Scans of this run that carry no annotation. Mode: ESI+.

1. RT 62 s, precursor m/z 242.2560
strong (>30%): 70.069 103.058 120.085 154.079
medium (5-30%): 84.048 88.080 91.058 93.074 97.079 98.064 104.062 115.058 125.077 137.074 153.069 172.118
weak (<5%): 77.043 121.085

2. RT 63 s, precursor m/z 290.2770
strong (>30%): 88.080 242.256
medium (5-30%): 118.091 243.259
weak (<5%): 74.064 89.083 290.278

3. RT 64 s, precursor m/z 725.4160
strong (>30%): 84.049 102.058 115.091 136.081 226.126
medium (5-30%): 70.070 86.101 129.073 141.110 198.131 203.110 231.103 243.123 246.134 247.116 249.168 389.195 621.321

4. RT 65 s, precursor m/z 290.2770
strong (>30%): 88.079 242.256
medium (5-30%): 118.091 130.069 243.259
weak (<5%): 74.064 89.082 91.059 103.056 122.084 146.078 146.102 158.066

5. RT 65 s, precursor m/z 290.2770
strong (>30%): 88.080 242.255
medium (5-30%): 105.075 118.091 243.260
weak (<5%): 74.066 91.055 121.070 130.072 132.048 158.067 178.168

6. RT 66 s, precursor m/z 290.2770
strong (>30%): 88.080 242.256
medium (5-30%): 74.064 118.091 130.071 243.259
weak (<5%): 89.081 91.060 103.058 105.073 132.087 158.066 178.165

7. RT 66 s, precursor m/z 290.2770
strong (>30%): 88.080 242.254
medium (5-30%): 118.091 130.072 158.066 243.260
weak (<5%): 74.065 76.071 89.083 91.058 105.074 115.059 121.066 128.064 141.076 146.102 149.126 199.074

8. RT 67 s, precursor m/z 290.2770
strong (>30%): 88.080 242.256
medium (5-30%): 118.086 130.069 243.259
weak (<5%): 89.085 91.059 95.064 103.057 105.077 131.073 132.049 132.087 146.078 158.067 161.101 272.266

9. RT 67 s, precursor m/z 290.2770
strong (>30%): 88.080 242.257
medium (5-30%): 118.090 130.069 158.066 243.258
weak (<5%): 74.063 89.081 91.057 95.089 105.073 119.088 128.063 131.075 145.074 149.123 161.103 178.166

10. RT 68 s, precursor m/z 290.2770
strong (>30%): 88.080 242.256
medium (5-30%): 91.058 93.073 105.075 118.089 130.073 146.079 158.067 161.102 243.262
weak (<5%): 103.061 115.063 121.073 128.066 132.086 146.100 165.072

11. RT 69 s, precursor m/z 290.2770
strong (>30%): 88.080 130.070 242.257
medium (5-30%): 89.084 91.056 94.069 103.058 105.073 115.061 117.070 118.092 121.068 132.049 133.109 145.069 157.083 158.069 243.257

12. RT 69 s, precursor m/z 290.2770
strong (>30%): 88.080 130.070 242.255
medium (5-30%): 70.069 74.063 91.059 103.060 105.074 115.059 118.093 121.071 128.068 132.050 146.074 146.098 158.067 161.101 243.260
